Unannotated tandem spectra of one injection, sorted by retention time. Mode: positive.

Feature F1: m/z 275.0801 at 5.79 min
strong (>30%): 135.082 169.052 107.085 152.953 140.986 207.009 177.096 212.948 143.003
medium (5-30%): 231.931 232.956 213.921 219.080 254.066 117.022 216.906 162.009 239.061

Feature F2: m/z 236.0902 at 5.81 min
strong (>30%): 107.087 135.080 216.929 107.034 118.002 220.970 222.941 193.017 170.963 174.957 136.952 202.943 182.932 140.985 146.935 164.930 97.965 161.956

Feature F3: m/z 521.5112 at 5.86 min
strong (>30%): 338.284 437.199 507.494 337.277 316.078 442.841 519.354 399.456 480.489 392.876 424.486 498.504 325.851 421.412 186.055 403.943 507.528 427.867

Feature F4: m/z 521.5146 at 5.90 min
strong (>30%): 424.482 337.272 519.306 507.493 443.063 442.489 395.476 337.193 349.141 358.877 389.436 456.822 443.004 273.144 454.043 349.107 428.842 489.509

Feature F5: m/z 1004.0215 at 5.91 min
strong (>30%): 944.004 923.079 314.131 894.104 437.214 930.634
medium (5-30%): 866.266 826.721 928.559 944.993 1001.656 899.850 949.550 695.078 843.121 796.968 438.200 903.017

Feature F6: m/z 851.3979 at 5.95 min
strong (>30%): 437.198
medium (5-30%): 438.205 767.689 439.200 766.174 438.913 613.223 435.318 642.761 184.084 763.015 573.271 675.370 808.024 457.863 692.724 778.635 675.086

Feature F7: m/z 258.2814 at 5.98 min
strong (>30%): 236.950 136.930 200.928 254.963 198.920 216.922 216.942 118.919 217.942 182.938 191.014 135.079 252.951 173.934 200.960
medium (5-30%): 154.942 172.961 188.164

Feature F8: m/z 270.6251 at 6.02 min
strong (>30%): 228.981 127.041 118.925 221.932 128.989 182.997 200.061 136.934 193.952 136.091 172.063 211.905 249.870 224.895 95.087 123.033 182.922 201.935

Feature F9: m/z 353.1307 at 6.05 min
strong (>30%): 256.006 258.003 330.918 161.086 205.111 189.098 291.231 328.911 336.144 321.893 269.923 174.091 322.163 113.061 130.067 282.915 211.153 276.894

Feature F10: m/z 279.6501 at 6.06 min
strong (>30%): 184.074 180.953 162.948 240.093
medium (5-30%): 234.942 121.107 144.002 212.938 127.028 112.991 210.971 158.041 124.999 195.914 107.087 166.064 136.942 259.968

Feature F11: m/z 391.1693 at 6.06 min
strong (>30%): 352.870 136.932 368.875 198.973 291.908 170.965 313.927 184.073 270.925 293.900 135.009 298.899 306.897 360.360 350.924 241.001 339.220 294.918

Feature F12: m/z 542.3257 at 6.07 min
strong (>30%): 184.074 483.251 104.107
medium (5-30%): 258.110 185.081 484.258 407.001 376.804 386.476 451.496 105.111 442.488 480.493 424.859 445.139 452.000 207.000 332.967

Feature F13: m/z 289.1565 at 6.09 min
strong (>30%): 133.062 118.922 198.942 130.035 186.903 172.959 237.936 156.895 229.916 276.909 104.108 180.954 192.959 242.933 244.938 205.925 204.961 160.929

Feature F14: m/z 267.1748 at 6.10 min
strong (>30%): 98.984 116.930
medium (5-30%): 176.900 134.942 182.935 220.944 136.934 166.064 259.921 231.936 185.903 179.016 133.062 118.920 189.045 206.256 206.871 230.935

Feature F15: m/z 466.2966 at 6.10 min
strong (>30%): 325.278 326.280 343.812 355.364 398.188 258.856 370.847 380.374 401.834 389.228 284.895 406.841 319.374 343.196 355.210 310.916 304.131 410.901

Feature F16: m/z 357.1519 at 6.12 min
strong (>30%): 290.899 267.271 251.917 138.924 295.896 283.908 339.950 172.112 289.908 342.866 270.934 230.934 279.891 311.892 250.923 330.408 243.870 155.088

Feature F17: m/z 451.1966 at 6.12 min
strong (>30%): 423.181 405.165 387.155 258.888 351.135 363.829 406.163 412.189 370.894 410.832 359.265 367.833 396.359 446.195 341.248 405.227 290.892 369.138

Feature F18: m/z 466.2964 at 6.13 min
strong (>30%): 370.892 428.850 244.894 329.876 352.879 316.861 369.025 341.309 357.859 322.883 332.874 430.840 360.878 432.279 379.951 412.189 384.168 181.013

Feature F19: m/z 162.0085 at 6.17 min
strong (>30%): 101.952 116.933 158.971 140.031 100.990 133.982 134.095 135.108 145.076 138.950 149.117 103.052 147.084
medium (5-30%): 118.929 106.964

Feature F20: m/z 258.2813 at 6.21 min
strong (>30%): 234.942 216.932 236.951 118.919 198.919 136.934 218.935 230.940 254.963 98.978 224.937 191.940 200.927 212.941 220.937 235.938 154.946 124.975

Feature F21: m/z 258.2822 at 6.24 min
strong (>30%): 136.931 198.921 236.950 200.928 158.930 216.937 218.939
medium (5-30%): 172.952 212.921 101.950 254.958 135.945 223.941 142.979 154.941 232.968 182.938 223.108

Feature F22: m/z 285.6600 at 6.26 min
strong (>30%): 184.075 268.304 210.970 260.915 200.926
medium (5-30%): 158.039 233.920 260.961 139.035 154.944 265.125 268.226 262.932 170.012 153.891 277.148 280.955 226.904

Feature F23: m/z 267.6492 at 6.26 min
strong (>30%): 192.960 230.944 184.074 180.959 104.110 112.992 211.972 150.041 162.948 160.927 185.949 158.041 124.997 152.956 109.100 119.088 176.122 210.970

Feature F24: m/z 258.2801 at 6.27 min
strong (>30%): 200.929 236.949 252.958 234.945 194.910 198.919 218.943 102.093 118.924 223.931 106.962 239.943 95.085 184.000 191.940 175.052 210.927 100.078

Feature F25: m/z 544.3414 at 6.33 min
strong (>30%): 146.982 485.266 339.292
medium (5-30%): 486.270 340.294 441.234 544.342 164.994 452.297 459.251 489.659 498.224 362.949 241.118 109.103 338.865 221.014 362.839

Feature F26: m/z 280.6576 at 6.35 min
strong (>30%): 240.104 184.076 136.931 112.991 236.955 118.918 241.114 192.957 154.943 233.086 257.948 135.083 115.076 207.075 156.036 272.013 170.937 267.919

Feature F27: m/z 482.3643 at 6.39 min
strong (>30%): 104.108 184.075 313.276 482.364
medium (5-30%): 339.296 364.858 185.077 385.874 230.052 98.984 360.114 431.841 342.310 341.239 388.353 173.022 240.927 256.987

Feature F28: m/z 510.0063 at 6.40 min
strong (>30%): 507.268 388.889 427.299 486.278 184.081 429.836 390.910 355.277 176.992
medium (5-30%): 258.124 153.018 507.324 366.312 394.863 398.780 335.926 464.820 365.311

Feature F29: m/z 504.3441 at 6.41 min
strong (>30%): 445.273
medium (5-30%): 446.274 313.281 195.001 459.255 104.108 351.353 393.236 461.268 387.863 351.809 433.249 376.448 105.111 407.861 146.986 321.215 350.891

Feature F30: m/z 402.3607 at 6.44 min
strong (>30%): 283.263 284.267
medium (5-30%): 239.080 184.073 393.820 357.652 359.869 192.080 256.900 238.056 336.396 368.876 272.933 332.905 182.984 246.882 349.967 359.899

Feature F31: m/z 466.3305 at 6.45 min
strong (>30%): 419.176 327.288 292.303 310.314 365.144 354.876 344.069 295.965 436.980 370.891 420.184 371.883 377.016 401.175 177.167 424.187 336.889 155.016

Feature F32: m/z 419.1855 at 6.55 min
strong (>30%): 419.183 214.917 328.883 188.919
medium (5-30%): 280.308 362.270 223.146 164.083 250.942 299.908 299.856 221.047 181.026 338.370 367.944 337.379 339.219 355.833

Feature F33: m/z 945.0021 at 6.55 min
strong (>30%): 945.008 816.669 796.137 570.216 856.634 803.849 639.556 641.762 855.737 649.398 791.438 828.112 927.171 830.674 530.348 830.995 324.276 743.548

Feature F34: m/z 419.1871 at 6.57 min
strong (>30%): 419.186 213.918 285.113 329.891 227.941 245.121 187.115 271.915 348.858
medium (5-30%): 335.193 342.384 297.878 295.188 362.244 116.064 357.874 179.143 276.115

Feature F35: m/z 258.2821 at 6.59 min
strong (>30%): 234.944 198.918 200.925 218.934 236.951 252.949 254.966 155.922 178.074 218.954 216.932 224.928
medium (5-30%): 101.958 194.913 196.921 201.926 229.988 191.945

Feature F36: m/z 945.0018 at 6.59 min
strong (>30%): 944.994 816.629 875.705 811.133 758.695 819.247 149.138 427.233 707.326 844.628 927.346 800.743 828.644 934.329 709.842 770.687
medium (5-30%): 858.983 806.633

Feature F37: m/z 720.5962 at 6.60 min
strong (>30%): 184.075
medium (5-30%): 185.079 135.008 107.967 627.259 600.520 395.294 127.145 655.737 586.686 339.297 608.348 609.758 184.132 422.005 604.795 105.109 527.743

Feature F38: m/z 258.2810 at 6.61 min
strong (>30%): 236.948 234.941 216.933 218.941 199.923 198.923 142.984 254.967 146.913 165.931 252.946 184.916 100.992 219.943
medium (5-30%): 125.991 136.933 182.919 191.940

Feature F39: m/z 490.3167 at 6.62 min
strong (>30%): 419.182 383.146 308.901 151.143 155.014 318.316 424.285 365.140 406.905 418.822 330.679 367.864 455.248 313.916 469.144 188.102 336.329 298.985

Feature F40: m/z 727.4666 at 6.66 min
strong (>30%): 727.468
medium (5-30%): 337.295 337.283 164.008 340.317 248.209 169.086 478.767 247.248 357.148 338.283 588.554 587.538 614.786 647.112 588.341 667.871 586.816

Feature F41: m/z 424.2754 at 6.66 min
strong (>30%): 424.275
medium (5-30%): 336.842 337.218 339.230 359.355 211.089 255.162 288.893 295.193 230.931 279.891 287.872 184.076 360.849 296.871 339.891 279.063 362.861

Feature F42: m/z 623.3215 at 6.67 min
strong (>30%): 623.317 476.006 420.832 513.309 569.204 265.277 457.991 516.787 508.841 533.800 184.078 283.017 620.866 262.900 443.260 176.998 276.069 346.172

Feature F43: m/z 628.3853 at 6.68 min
strong (>30%): 188.094 544.339 152.072 466.339 276.066 546.362 140.081 306.092 526.326 206.106 493.834 524.812 415.817 545.351 224.114
medium (5-30%): 592.722 110.060 141.018

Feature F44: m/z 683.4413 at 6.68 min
strong (>30%): 683.441
medium (5-30%): 524.812 129.100 420.930 104.112 477.227 586.701 389.884 576.774 560.774 547.153 634.778 392.892 367.318 677.177 391.021 555.325 597.758

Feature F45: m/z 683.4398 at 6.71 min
strong (>30%): 683.441
medium (5-30%): 207.095 184.073 278.282 610.786 256.075 434.139 413.819 492.503 607.342 492.848 429.301 531.788 641.298 442.154 596.751 398.844 535.273

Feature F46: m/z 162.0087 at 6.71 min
strong (>30%): 135.102 134.093 149.121 116.926 110.015 152.956 106.964 146.077 148.117 119.057 107.077 131.075 142.988 138.962 133.076 134.942
medium (5-30%): 133.977 97.955

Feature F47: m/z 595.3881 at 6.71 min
strong (>30%): 595.386
medium (5-30%): 440.457 454.760 350.999 339.176 397.906 453.301 472.790 396.827 331.168 423.842 517.973 231.170 394.839 499.039 472.894 526.291 529.336

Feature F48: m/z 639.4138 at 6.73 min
strong (>30%): 639.416
medium (5-30%): 451.109 461.794 107.967 524.803 590.409 444.803 527.277 505.467 184.073 494.834 167.986 436.876 254.993 474.821 289.224 478.837 490.831

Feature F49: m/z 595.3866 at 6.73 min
strong (>30%): 595.388
medium (5-30%): 575.656 167.982 389.849 123.117 464.762 491.391 399.937 282.284 293.245 461.858 494.758 526.293 530.811 516.737 520.290 465.835 226.959

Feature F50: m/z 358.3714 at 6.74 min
strong (>30%): 358.372
medium (5-30%): 340.363 106.086 341.367 102.091
weak (<5%): 314.346 272.095 279.908 224.949 259.869 290.932 309.906 172.967 265.884 339.803 291.123 298.882 276.009

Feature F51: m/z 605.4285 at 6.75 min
strong (>30%): 605.427
medium (5-30%): 422.091 451.798 526.565 603.376 481.331 104.043 526.291 411.075 324.326 467.327 292.976 525.131 104.104
weak (<5%): 521.839 364.258 321.165 400.853

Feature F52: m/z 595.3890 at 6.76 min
strong (>30%): 595.389
medium (5-30%): 167.983 493.750 199.094 310.018 447.839 370.828 474.794 319.171 526.283 531.797 455.838 473.335 202.099 370.882 592.320 465.277 530.967

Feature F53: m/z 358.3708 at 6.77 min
strong (>30%): 358.370
medium (5-30%): 340.360 102.093 106.085 267.909 325.876 314.347 250.866
weak (<5%): 282.886 323.180 256.107 305.879 290.892 341.366 216.045 246.932 274.947 342.369

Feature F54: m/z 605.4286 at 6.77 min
strong (>30%): 605.432
medium (5-30%): 463.219 522.776 252.075 239.024 407.202 107.969 121.096 184.073 268.027 303.150 470.801 472.759 267.167 463.827 311.197 523.573 138.053

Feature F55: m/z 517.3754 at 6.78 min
strong (>30%): 517.376
weak (<5%): 484.826 383.856 411.854 254.968 362.149 319.228 374.848 435.837 335.131 304.951 442.828 225.223 290.227 329.034 263.989 396.819 444.744

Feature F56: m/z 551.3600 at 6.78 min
strong (>30%): 551.357
medium (5-30%): 241.137 343.194 139.011 443.255 408.810 414.840 434.836 451.514 201.161 384.898 510.180 439.826 161.961 445.244 116.964 439.388 418.846

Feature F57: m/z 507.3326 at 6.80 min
strong (>30%): 507.335
medium (5-30%): 149.138 352.873 413.754 372.032 416.853 219.107 395.294 378.854 433.190 505.364 104.108 149.056 304.892 354.865 396.379 415.842 235.139

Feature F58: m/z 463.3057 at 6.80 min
strong (>30%): 463.307
medium (5-30%): 304.183 334.024 298.848 358.236 294.313 346.850 348.858 313.825 137.129 325.197 303.004 285.981 136.928 347.262 199.094 197.989 362.827

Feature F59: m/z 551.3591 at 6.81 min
strong (>30%): 551.364 344.061 349.852 414.909 472.262 351.883 230.934 370.870 379.354 424.469 220.054 158.076 486.781 420.338 140.959 365.296 462.281 461.269

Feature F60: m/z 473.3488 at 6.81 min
strong (>30%): 473.348
weak (<5%): 412.698 397.367 437.163 227.028 413.851 384.199 390.966 471.095 124.999 330.864 280.981 314.128 292.956 369.392 432.871 162.948 249.943

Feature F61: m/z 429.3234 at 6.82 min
strong (>30%): 429.322
medium (5-30%): 276.890 174.150 324.334 340.372 343.187 392.841 132.107 399.882 294.913 361.365 319.377 359.374 370.876 299.901 244.934 310.078 313.203

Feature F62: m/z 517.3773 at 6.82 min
strong (>30%): 517.371
medium (5-30%): 385.182 336.104 346.861 426.841 415.193 415.858 274.876 452.124 466.884 454.840 229.090 431.849 424.027 304.895 397.160 367.868 192.967

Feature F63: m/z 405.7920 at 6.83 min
strong (>30%): 339.221 264.273
medium (5-30%): 288.947 364.771 292.896 314.873 308.905 184.075 206.917 309.167 337.214 185.003 340.233 369.664 146.978 152.150 332.896 360.447

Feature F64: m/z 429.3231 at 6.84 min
strong (>30%): 429.322
medium (5-30%): 334.872 350.880 411.813 121.063 297.868 321.012 248.890 372.847 97.987 331.226 174.147 297.274 307.912 317.151 324.338 208.116 364.862

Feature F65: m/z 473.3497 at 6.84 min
strong (>30%): 473.347
medium (5-30%): 292.900 364.862 303.080 325.406 356.054 261.144 242.902 312.916 374.867 150.015 323.384 425.023 137.061 200.058 339.217 223.117 425.163

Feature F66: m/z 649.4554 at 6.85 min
strong (>30%): 649.455
medium (5-30%): 529.583 637.494 583.759 530.243 476.810 593.736 140.959 339.873 184.076 567.724 585.352 581.151 561.222 238.148 239.095 507.258 530.334

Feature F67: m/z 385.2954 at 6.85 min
strong (>30%): 385.297
medium (5-30%): 364.250 324.329 248.162 310.923 344.235 360.092 198.973 296.876 216.109 263.889 272.328 290.295 299.981 277.907 300.170 167.007 258.888

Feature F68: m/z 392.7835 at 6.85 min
strong (>30%): 372.274 321.212 357.241 230.934 325.208 364.900 297.243 285.180 260.145 372.792 324.720 164.986 312.138 328.995 354.891 274.913 313.214 326.965

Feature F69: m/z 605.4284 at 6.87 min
strong (>30%): 605.428
medium (5-30%): 104.107 184.076 541.298 224.108 257.264 513.796 135.000 422.876 499.845 322.250 430.857 536.784 462.863 450.830 217.792 413.264 506.796

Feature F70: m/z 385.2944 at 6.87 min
strong (>30%): 385.295
medium (5-30%): 244.850 328.876 332.226 296.883 174.952 154.957 261.119 104.106 324.327 271.321 162.844 180.957 309.181 164.925 284.881 159.076 201.084

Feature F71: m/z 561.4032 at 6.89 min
strong (>30%): 561.405
medium (5-30%): 394.804 542.466 391.718 266.910 417.816 135.005 373.273 282.214 348.985 523.805 253.081 514.803 391.273 451.502 456.825 555.968 509.169

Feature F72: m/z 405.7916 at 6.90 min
strong (>30%): 364.260 321.210 339.225 355.242 357.863 356.257 365.219
medium (5-30%): 300.877 292.897 154.939 360.394 388.757 192.959 338.213 239.144 185.076 293.174 316.882

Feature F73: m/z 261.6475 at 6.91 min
strong (>30%): 236.948 218.937 152.954 180.945 250.850 127.035 179.938 238.917 134.944 170.966 242.923 209.951 226.989 162.007 181.949 200.926 255.967 131.082

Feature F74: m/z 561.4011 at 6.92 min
strong (>30%): 561.402 460.973 261.119 304.836 395.488
medium (5-30%): 461.191 468.804 443.000 119.978 197.167 474.202 447.178 366.975 282.180 388.893 496.823 525.852 242.186

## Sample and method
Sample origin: Homo sapiens
Instrument: maXis
Method: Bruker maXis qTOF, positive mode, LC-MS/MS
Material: sputum
Extract: ethyl acetate then methanol
Clinical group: cystic fibrosis
Project: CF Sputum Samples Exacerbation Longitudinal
